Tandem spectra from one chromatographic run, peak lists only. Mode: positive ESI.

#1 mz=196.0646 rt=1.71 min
(65.0384,2), (80.0496,84), (81.0526,4), (92.0496,3), (108.0444,100), (109.0481,6), (110.0597,4), (136.0392,28), (178.0499,2)

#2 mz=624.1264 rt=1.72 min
(196.0596,3), (270.0287,2), (332.0373,2), (385.0706,9), (403.0817,5), (429.0611,3), (447.0718,7), (477.9869,3), (540.0068,11), (558.0168,3), (622.0294,100)

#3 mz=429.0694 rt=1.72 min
(178.0491,31), (190.0180,22), (196.0598,22), (197.0636,7), (208.0300,34), (226.0378,45), (227.0427,8), (232.0288,5), (234.0086,28), (244.0492,7), (252.0178,23), (261.0253,19), (270.0291,44), (288.0414,17), (341.0807,22), (343.0606,7), (359.0883,14), (360.0920,6), (361.0656,6), (367.0612,29), (385.0696,100), (386.0735,18), (387.1062,6), (397.0392,5), (403.0805,44), (404.0844,6), (411.0445,6), (423.0219,12)

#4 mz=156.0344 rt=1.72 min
(56.9658,18), (80.0497,100), (81.0333,19), (108.0444,66), (122.0565,7), (130.9821,13), (136.0375,7), (150.0560,14), (152.0027,7)

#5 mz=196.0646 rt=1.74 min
(65.0386,3), (80.0495,84), (81.0334,2), (81.0531,5), (92.0500,4), (108.0444,100), (109.0289,2), (109.0475,5), (110.0601,3), (136.0393,32), (137.0432,2), (178.0498,4)

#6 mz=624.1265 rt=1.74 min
(178.0497,2), (196.0605,5), (234.0085,3), (252.0193,4), (270.0293,7), (332.0370,3), (341.0819,2), (359.0905,2), (367.0605,3), (385.0713,19), (386.0733,4), (403.0809,11), (404.0844,3), (429.0598,8), (447.0717,12), (448.0740,3), (477.9910,3), (485.0151,3), (540.0060,8), (558.0170,3), (622.0297,100)

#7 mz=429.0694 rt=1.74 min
(152.0714,7), (178.0492,28), (190.0168,38), (196.0599,32), (208.0286,44), (217.0343,8), (226.0376,54), (234.0060,25), (237.0809,8), (239.0289,15), (243.0154,7), (244.0507,14), (252.0174,45), (268.0506,6), (270.0287,47), (271.0323,10), (288.0377,12), (341.0812,21), (359.0936,17), (361.0682,7), (367.0626,23), (368.0630,5), (385.0711,100), (386.0761,28), (387.0569,6), (403.0815,42), (404.0836,11), (423.0182,8)

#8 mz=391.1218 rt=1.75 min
(108.0444,6), (136.0393,49), (137.0423,4), (152.0707,4), (178.0499,100), (179.0527,9), (196.0607,66), (197.0638,7)

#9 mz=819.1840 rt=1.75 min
(385.0709,14), (386.0730,3), (403.0820,12), (404.0868,3), (429.0608,55), (430.0630,11), (431.0682,2), (447.0716,100), (448.0751,23), (449.0758,3), (624.1166,4)

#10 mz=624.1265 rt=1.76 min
(196.0610,4), (208.0287,2), (226.0402,2), (252.0181,5), (270.0297,7), (332.0358,3), (341.0826,2), (359.0942,3), (367.0626,2), (385.0706,20), (386.0732,2), (403.0814,11), (429.0605,9), (447.0704,15), (448.0726,3), (477.9872,3), (540.0060,8), (558.0179,3), (622.0291,100)

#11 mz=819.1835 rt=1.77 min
(385.0715,19), (386.0762,2), (403.0822,17), (429.0612,53), (430.0647,10), (447.0710,100), (448.0750,19), (449.0753,5), (465.0803,3), (624.1140,3)

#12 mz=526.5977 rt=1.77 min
(136.0390,7), (178.0507,34), (196.0601,100), (197.0643,10), (218.0417,6), (252.0194,28), (274.0085,6), (300.2432,5), (331.9776,6), (332.0356,79), (341.0331,9), (415.0846,6), (445.0328,6), (451.0454,5), (461.2077,5), (467.0109,29), (471.0333,11), (473.0213,7), (485.0172,25), (486.0177,10), (503.0234,8)

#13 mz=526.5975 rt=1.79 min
(152.0696,10), (178.0496,23), (196.0599,100), (218.0460,7), (239.0322,8), (252.0199,30), (261.0205,19), (262.0275,8), (314.1373,6), (320.0346,8), (328.0781,7), (331.2223,6), (332.0358,90), (341.0432,7), (403.0849,6), (429.0645,8), (441.0556,7), (447.0810,8), (467.0112,17), (468.0029,11), (471.0279,21), (473.0254,9), (485.0160,56), (486.0307,8)

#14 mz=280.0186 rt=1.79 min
(97.9898,5), (108.0445,9), (115.9990,6), (121.9915,7), (122.0194,5), (130.9799,31), (140.0296,10), (148.9909,45), (162.0230,8), (166.0169,7), (167.0015,21), (172.0071,11), (179.9971,32), (180.0332,5), (184.0293,8), (185.0114,20), (190.0177,78), (198.0065,5), (199.0104,6), (203.9962,14), (206.0108,5), (208.0273,100), (209.0328,10), (214.0498,7), (216.0232,6), (222.0065,7), (226.0381,94), (227.0416,10)

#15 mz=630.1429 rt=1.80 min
(178.0507,7), (196.0343,11), (196.0607,12), (218.0436,4), (240.0243,100), (241.0287,9), (389.0954,4), (415.0704,20), (416.0742,5), (435.0735,4), (451.0431,3), (471.0265,3), (482.9789,2)

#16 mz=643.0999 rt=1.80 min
(196.0637,4), (218.0417,9), (240.0237,11), (271.9928,3), (383.0330,5), (427.0235,8), (427.0806,3), (428.0321,5), (444.0271,5), (445.0314,100), (446.0316,29), (447.0353,5), (447.7850,3), (448.0346,70), (448.5310,20), (451.0404,15), (463.0433,8), (469.0555,12)

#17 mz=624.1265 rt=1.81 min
(178.0505,3), (196.0605,4), (226.0391,2), (234.0072,2), (252.0189,4), (270.0291,4), (359.0923,2), (367.0592,2), (385.0706,10), (386.0759,3), (393.9687,2), (403.0818,6), (429.0612,5), (447.0709,8), (448.0741,2), (477.9870,5), (540.0064,12), (558.0150,3), (622.0285,100)

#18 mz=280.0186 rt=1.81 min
(56.9647,9), (108.0486,5), (130.9799,37), (131.9835,7), (134.9748,5), (148.0055,10), (148.9916,44), (166.0177,6), (167.0014,29), (168.0033,6), (172.0075,15), (178.0463,9), (179.9941,8), (180.0336,7), (185.0141,15), (190.0173,87), (191.0201,6), (197.0007,9), (198.0083,5), (201.0328,6), (203.0225,7), (208.0290,88), (209.0321,6), (217.0234,6), (221.0334,8), (226.0389,100), (227.0400,8), (244.0511,14)

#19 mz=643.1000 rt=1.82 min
(196.0608,8), (218.0421,14), (240.0282,12), (241.0269,4), (251.9755,7), (269.9911,8), (369.0193,4), (425.0615,7), (427.0374,7), (441.0336,5), (445.0318,100), (446.0351,29), (447.0757,11), (447.5044,4), (448.0352,83), (448.5368,27), (449.0391,12), (450.0342,10), (451.0441,20), (457.0424,4), (463.0365,6), (464.0485,4), (469.0576,11), (479.0519,4), (506.9908,4)

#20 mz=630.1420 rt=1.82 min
(178.0521,5), (196.0348,13), (196.0619,12), (197.0659,3), (218.0412,3), (240.0248,100), (241.0284,11), (258.0337,2), (415.0723,13), (416.0750,5), (417.0722,2), (435.0809,4), (451.0443,4), (471.0262,3)

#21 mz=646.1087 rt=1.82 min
(196.0589,14), (218.0420,8), (240.0228,4), (256.0005,4), (369.0193,4), (447.9835,4), (448.0364,64), (448.5310,27), (449.0350,15), (450.0351,13), (451.0440,34), (452.0448,6), (452.5351,5), (454.0422,4), (456.0446,5), (457.0439,8), (469.0531,12), (470.0432,5), (470.0693,7), (473.0246,4), (644.0089,100)

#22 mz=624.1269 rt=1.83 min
(252.0171,2), (270.0282,2), (385.0708,6), (403.0824,4), (429.0627,3), (447.0701,4), (455.9882,2), (477.9888,5), (540.0059,11), (558.0186,3), (622.0295,100)

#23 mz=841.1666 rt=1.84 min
(196.0619,7), (218.0424,33), (219.0465,8), (230.0458,6), (240.0264,7), (441.0369,4), (441.5421,3), (447.0437,5), (448.0333,61), (448.5349,28), (449.0392,7), (450.0286,3), (451.0422,73), (451.5508,4), (452.0474,17), (453.0467,7), (454.0348,8), (455.0303,4), (456.0149,3), (457.0668,3), (469.0513,39), (470.0546,10), (471.0594,3), (545.5558,3), (644.0092,100), (645.0162,11), (684.0405,11), (692.0413,3)

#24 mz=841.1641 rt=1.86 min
(196.0615,6), (218.0431,70), (219.0456,11), (240.0237,25), (448.0340,67), (449.0335,11), (450.0232,9), (451.0406,97), (452.0436,22), (454.0338,10), (457.0357,12), (469.0536,70), (470.0518,12), (471.0601,8), (527.0087,6), (550.7154,5), (610.9725,6), (644.0082,100), (645.0198,27), (662.0639,6), (663.0597,6), (684.0377,19), (685.0406,6)

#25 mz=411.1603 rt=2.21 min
(132.0748,7), (136.0423,6), (137.0804,5), (168.0782,6), (186.0989,11), (201.0713,5), (214.1259,6), (226.1226,6), (232.9264,6), (258.1063,9), (271.0986,5), (274.8963,5), (288.0883,5), (289.1025,8), (306.0985,5), (330.1428,5), (350.1581,4), (376.1489,5), (393.1403,100), (394.1445,31)

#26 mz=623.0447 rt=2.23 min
(204.9715,4), (289.9483,5), (331.9570,10), (351.9598,8), (393.9732,26), (395.9676,6), (413.9817,12), (415.9703,12), (455.9875,14), (457.9864,5), (475.9970,23), (476.9952,4), (477.9879,37), (540.0065,100), (541.0075,11), (558.0148,35), (602.0249,4)

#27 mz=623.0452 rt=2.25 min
(125.9923,5), (289.9456,4), (331.9536,7), (349.9624,4), (351.9605,6), (353.9554,6), (393.9695,17), (395.9715,5), (413.9775,10), (415.9754,12), (455.9890,16), (457.9833,5), (475.9937,20), (477.9904,34), (495.9993,4), (540.0059,100), (541.0089,14), (558.0169,33)

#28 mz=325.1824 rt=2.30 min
(101.0563,6), (126.0007,5), (160.0927,6), (161.1003,9), (189.1053,17), (207.1117,100), (208.0114,5), (208.1153,21), (225.1213,8)

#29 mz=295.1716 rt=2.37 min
(83.0477,5), (84.9602,5), (91.0533,5), (93.0578,4), (95.0606,26), (101.0595,7), (107.0605,15), (121.0761,11), (132.0691,5), (133.0766,57), (134.0771,4), (135.0896,5), (158.9286,6), (177.1022,29), (185.0205,4), (195.1122,100), (196.1215,11)

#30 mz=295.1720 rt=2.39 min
(80.0465,7), (95.0610,20), (96.0432,7), (101.0607,13), (107.0587,7), (121.0739,12), (133.0751,51), (134.0790,9), (145.0845,5), (158.9299,13), (177.1032,18), (195.1133,100), (196.0939,5), (196.1182,8), (248.0977,6)

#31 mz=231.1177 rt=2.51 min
(84.9590,5), (115.0526,5), (116.0572,8), (117.0580,17), (118.0639,22), (128.0533,10), (130.0650,34), (131.0675,7), (132.9277,5), (142.0635,7), (143.0727,100), (144.0790,13), (146.0623,5), (151.0521,5), (154.0663,7), (155.0688,10), (156.0829,35), (157.0879,19), (158.0948,72), (159.1002,16), (167.0726,9), (168.0818,38), (169.0812,15)

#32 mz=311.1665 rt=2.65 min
(82.0665,9), (83.0501,21), (84.0430,10), (84.0785,8), (107.0485,9), (108.0432,10), (110.0499,9), (111.0528,23), (112.0393,100), (139.0364,9), (150.0867,7), (175.0829,12), (179.0016,8), (193.0979,93), (194.1016,18), (205.0198,9), (211.1092,69), (212.0926,13), (267.1124,8), (288.9271,7), (302.1088,8)

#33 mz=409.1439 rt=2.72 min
(98.9769,3), (159.0548,3), (187.0483,7), (200.0790,4), (227.0924,9), (228.0768,3), (254.0555,2), (255.0887,8), (256.0884,3), (257.1071,4), (258.1030,2), (261.1610,2), (273.0955,9), (275.1169,3), (278.0618,2), (301.0931,82), (302.0940,13), (319.1019,7), (327.1085,2), (331.0949,2), (343.1164,3), (355.0939,2), (373.1124,2), (391.1256,100), (392.1267,20), (409.1378,22)

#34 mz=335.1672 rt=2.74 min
(84.0796,11), (96.0833,4), (129.1037,6), (135.0554,38), (161.0566,5), (169.0652,4), (182.0819,5), (185.0677,5), (186.0635,5), (188.0645,6), (189.1005,6), (193.0466,4), (222.0453,7), (223.9090,5), (229.0656,6), (235.0522,4), (235.1067,100), (236.1098,9), (256.0868,6), (288.1340,4), (317.1519,5)

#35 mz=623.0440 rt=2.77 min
(291.9365,5), (331.9531,5), (351.9618,5), (353.9568,7), (393.9719,16), (413.9783,11), (415.9739,7), (455.9882,16), (475.9924,20), (477.9902,38), (540.0064,100), (541.0099,8), (558.0185,21)

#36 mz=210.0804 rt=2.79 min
(80.0493,58), (84.9618,2), (92.0515,3), (93.0352,2), (95.0363,2), (108.0443,100), (109.0281,5), (109.0484,4), (110.0593,5), (136.0390,46), (137.0414,4), (164.0712,3), (192.0650,7)

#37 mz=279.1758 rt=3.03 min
(84.9589,6), (91.0555,9), (93.0715,4), (94.0726,4), (95.0484,4), (103.0527,30), (120.0803,100), (121.0850,14), (137.0952,7), (163.0349,5), (173.0585,4), (183.0531,4), (222.0818,18), (235.0847,6)

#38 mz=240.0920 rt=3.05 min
(77.0375,4), (79.0398,14), (79.0546,9), (91.0545,3), (103.0533,5), (106.0651,76), (107.0356,11), (107.0682,7), (108.0459,8), (112.9954,3), (118.0642,4), (119.0869,8), (134.0603,53), (135.0310,100), (135.0641,3), (136.0318,4), (137.0960,6), (145.0461,4), (153.0425,26), (162.0550,87), (163.0598,5), (164.0599,3), (176.9885,4), (180.0646,19)

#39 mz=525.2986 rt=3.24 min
(116.0702,45), (119.0500,50), (124.0440,43), (136.0761,100), (140.0702,51), (141.0585,39), (153.0512,39), (163.0967,38), (175.0778,41), (176.0767,55), (187.1076,61), (196.0976,39), (310.1525,38), (322.1045,41), (322.1836,62), (330.1562,38), (348.1187,54)

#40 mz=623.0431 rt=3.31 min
(269.9411,7), (287.9449,5), (289.9410,9), (290.9231,4), (291.9391,6), (331.9546,10), (333.9470,4), (351.9616,10), (353.9576,5), (393.9702,22), (395.9613,6), (413.9804,15), (415.9734,13), (455.9889,21), (475.9930,19), (477.9894,49), (540.0044,100), (541.0081,18), (558.0157,33), (559.0186,6)

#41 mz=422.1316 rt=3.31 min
(90.9754,4), (109.0650,5), (136.0754,5), (152.0331,4), (205.0612,8), (206.0659,5), (211.9454,5), (223.0742,76), (224.0769,6), (233.0575,5), (251.0706,100), (252.0771,23), (253.0845,7), (269.0802,34), (270.0822,9)

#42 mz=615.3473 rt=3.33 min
(70.0650,29), (86.0967,14), (157.0969,18), (167.0811,35), (173.1297,9), (184.1096,6), (185.0926,59), (201.1225,66), (202.1258,6), (203.1378,27), (211.1008,5), (229.1154,11), (252.1760,7), (280.1652,43), (281.1680,7), (290.1705,13), (292.0930,20), (293.0966,6), (298.1756,32), (299.1766,5), (300.1524,5), (326.1708,8), (369.2123,10), (387.2238,100), (388.2276,19), (395.1906,14), (413.2026,16), (480.2786,4)

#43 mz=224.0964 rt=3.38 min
(67.0569,3), (78.0344,3), (80.0495,47), (84.9606,11), (92.0499,8), (104.9575,3), (108.0444,100), (109.0282,3), (109.0473,8), (110.0602,12), (136.0396,75), (137.0241,3), (137.0441,7), (148.0531,4), (154.0493,3), (178.0873,5), (206.0851,11)

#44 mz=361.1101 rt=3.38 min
(106.0657,13), (117.0717,4), (124.0767,9), (134.0591,17), (135.0610,5), (162.0543,100), (163.0588,11), (180.0662,39), (181.0668,6), (218.0522,5), (239.0797,4), (244.0590,5), (254.0729,6)

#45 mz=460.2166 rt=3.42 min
(83.0840,5), (91.0541,3), (126.0911,11), (175.1146,3), (180.1035,4), (182.1167,4), (190.1230,3), (205.1918,3), (207.0919,3), (214.1097,3), (230.1426,3), (234.1132,3), (235.0879,3), (269.0824,3), (281.0890,17), (282.1068,4), (299.1036,100), (300.1042,27), (302.1007,3), (309.1362,3), (317.1129,76), (318.1141,13), (319.1220,3), (335.1051,3), (415.0714,3), (424.1760,4), (440.1075,3), (444.3169,3)

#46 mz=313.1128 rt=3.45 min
(91.0548,11), (119.0492,78), (120.0498,6), (121.0298,9), (131.0495,7), (145.0656,7), (147.0437,100), (149.0598,54), (150.0620,6), (152.1076,7), (159.0435,10), (160.0521,11), (173.0604,9), (181.0658,7), (182.0672,8), (183.0777,15), (201.0629,6), (210.0717,7), (211.0749,99), (212.0758,12), (225.0911,6), (231.0824,8), (235.0754,10), (247.0776,10), (249.0889,18), (253.0869,32), (267.1027,29), (277.0864,36)

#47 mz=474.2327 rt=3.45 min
(84.0895,3), (120.0829,4), (124.0739,6), (126.0922,6), (134.0977,4), (136.0425,4), (136.0714,4), (138.0897,6), (140.0782,4), (159.0957,4), (220.1413,4), (225.1234,4), (274.1168,3), (281.0959,6), (284.0914,3), (299.1028,97), (300.1056,21), (313.0600,4), (317.1131,100), (318.1165,20), (335.1231,5), (376.0721,3), (407.0553,4)

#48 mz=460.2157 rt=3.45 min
(83.0847,7), (122.0596,7), (126.0908,20), (152.0675,6), (166.0682,5), (188.9243,6), (242.0703,8), (252.0561,5), (257.0395,6), (271.1125,7), (281.0950,18), (299.1026,100), (300.1067,25), (301.1103,6), (307.0282,6), (316.1558,6), (317.1150,48), (318.1137,30), (319.1141,5), (369.0652,5), (387.0745,9), (409.0528,6), (425.0871,5), (446.3365,6)

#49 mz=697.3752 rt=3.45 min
(223.0253,23), (250.9285,9), (259.0532,11), (355.0957,10), (369.0588,30), (373.0636,14), (387.0735,100), (405.0850,11), (445.0397,10), (536.1603,10), (581.3047,12), (608.7044,9)

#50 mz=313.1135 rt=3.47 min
(91.0537,10), (107.0482,13), (119.0483,27), (121.0270,17), (145.0628,6), (147.0442,47), (149.0578,13), (165.0684,9), (173.0576,30), (179.0842,7), (194.0731,7), (207.0795,17), (211.0757,100), (212.0763,13), (219.0801,14), (221.0955,8), (225.0917,14), (226.0961,7), (231.0882,9), (247.0737,32), (248.0770,7), (249.0907,10), (253.0856,21), (254.0912,13), (267.1009,14), (271.0970,13), (277.0877,34), (278.0870,7)

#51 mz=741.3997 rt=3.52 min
(255.0729,93), (343.0395,82), (433.1058,100), (585.0295,88), (591.2159,84)

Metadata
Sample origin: Homo sapiens
MS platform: maXis
Preparation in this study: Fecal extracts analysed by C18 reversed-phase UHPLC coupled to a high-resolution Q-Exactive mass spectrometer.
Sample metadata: material: feces; clinical group: ulcerative colitis
Data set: IBD Severity Part 2 Human Samples
Tags: Human, IBD, Fecal, Serum
